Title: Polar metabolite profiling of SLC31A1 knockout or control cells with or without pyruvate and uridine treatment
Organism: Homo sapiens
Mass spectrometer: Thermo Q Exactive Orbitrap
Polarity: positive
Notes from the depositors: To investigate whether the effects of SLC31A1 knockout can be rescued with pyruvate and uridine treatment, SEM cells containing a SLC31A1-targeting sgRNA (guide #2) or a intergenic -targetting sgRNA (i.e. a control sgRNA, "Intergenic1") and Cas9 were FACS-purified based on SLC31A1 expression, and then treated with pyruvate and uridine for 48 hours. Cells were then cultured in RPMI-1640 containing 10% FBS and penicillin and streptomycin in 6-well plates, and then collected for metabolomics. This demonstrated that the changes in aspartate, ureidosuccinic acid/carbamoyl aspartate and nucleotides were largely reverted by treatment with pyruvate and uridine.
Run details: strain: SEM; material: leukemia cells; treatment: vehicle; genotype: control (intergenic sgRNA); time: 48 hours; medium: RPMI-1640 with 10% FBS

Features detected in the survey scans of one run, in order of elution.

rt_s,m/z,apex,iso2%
687,372.016,2.9e4,-
689,434.091,5.7e4,-
689,289.066,5.3e4,-
689,823.591,5.1e4,-
689,444.378,3.4e4,-
690,428.082,2.7e5,-
690,376.086,1.5e5,-
690,388.047,7.8e4,-
690,427.086,7.7e4,-
690,117.113,7.0e4,-
690,207.109,6.7e4,-
690,572.143,3.7e4,-
690,136.039,3.3e4,-
690,160.133,3.2e4,-
692,203.150,3.2e5,-
692,359.058,1.2e5,-
692,190.119,1.1e5,-
692,185.111,1.0e5,-
692,404.117,5.4e4,-
692,259.092,4.6e4,-
692,602.155,4.1e4,-
692,409.076,3.9e4,-
692,540.101,3.1e4,-
694,410.072,1.1e5,-
694,590.087,9.7e4,-
694,617.692,4.5e4,-
694,988.508,4.1e4,-
694,344.058,3.2e4,-
694,592.171,3.0e4,-
695,449.089,9.4e4,-
695,495.095,7.3e4,-
695,220.093,7.2e4,-
695,616.158,4.9e4,-
695,399.053,3.1e4,-
697,613.154,3.0e5,11
697,454.096,1.7e5,-
697,227.183,3.4e4,-
697,635.138,3.4e4,-
698,619.162,3.4e5,10
698,343.064,6.8e4,-
700,409.096,2.4e5,-
700,249.072,1.8e5,-
700,621.439,8.6e4,-
700,475.082,6.2e4,-
700,215.081,5.1e4,-
700,142.939,4.4e4,-
700,84.064,2.9e4,-
701,263.087,3.3e5,-
701,411.112,2.5e5,-
701,312.092,2.1e5,-
701,486.108,1.4e5,-
701,245.077,1.4e5,-
701,183.029,1.1e5,-
701,277.055,8.8e4,-
701,332.974,4.4e4,-
701,630.147,3.6e4,-
701,514.120,2.9e4,-
703,384.076,3.0e5,-
703,340.122,1.3e5,-
704,389.032,9.0e4,-
704,532.131,6.4e4,-
704,165.106,4.4e4,-
704,280.066,3.9e4,-
704,425.092,3.0e4,-
706,502.002,2.3e5,-
706,547.973,1.1e5,-
706,302.050,4.8e4,-
706,503.997,3.2e4,-
706,481.987,3.1e4,-
707,466.012,3.4e5,-
707,484.975,2.5e5,-
707,365.100,1.8e5,-
707,710.502,1.2e5,-
707,507.026,1.0e5,-
707,621.564,7.5e4,-
707,506.941,7.2e4,-
707,97.028,5.9e4,-
707,299.039,4.4e4,-
707,152.053,3.5e4,-
709,710.072,4.1e5,-
709,152.057,3.3e5,-
709,828.085,2.6e5,-
709,356.081,2.3e5,-
709,208.093,1.5e5,-
709,827.751,1.0e5,-
709,830.588,9.6e4,-
709,621.314,7.2e4,-
709,906.004,6.7e4,-
709,522.009,5.1e4,-
709,887.049,4.7e4,-
709,301.066,4.4e4,-
709,333.085,3.9e4,-
709,523.972,3.8e4,-
709,401.102,3.7e4,-
709,370.077,3.2e4,-
709,177.066,3.0e4,-
710,709.929,4.3e5,-
710,262.050,2.5e5,-
710,993.501,1.8e5,-
710,993.301,1.2e5,-
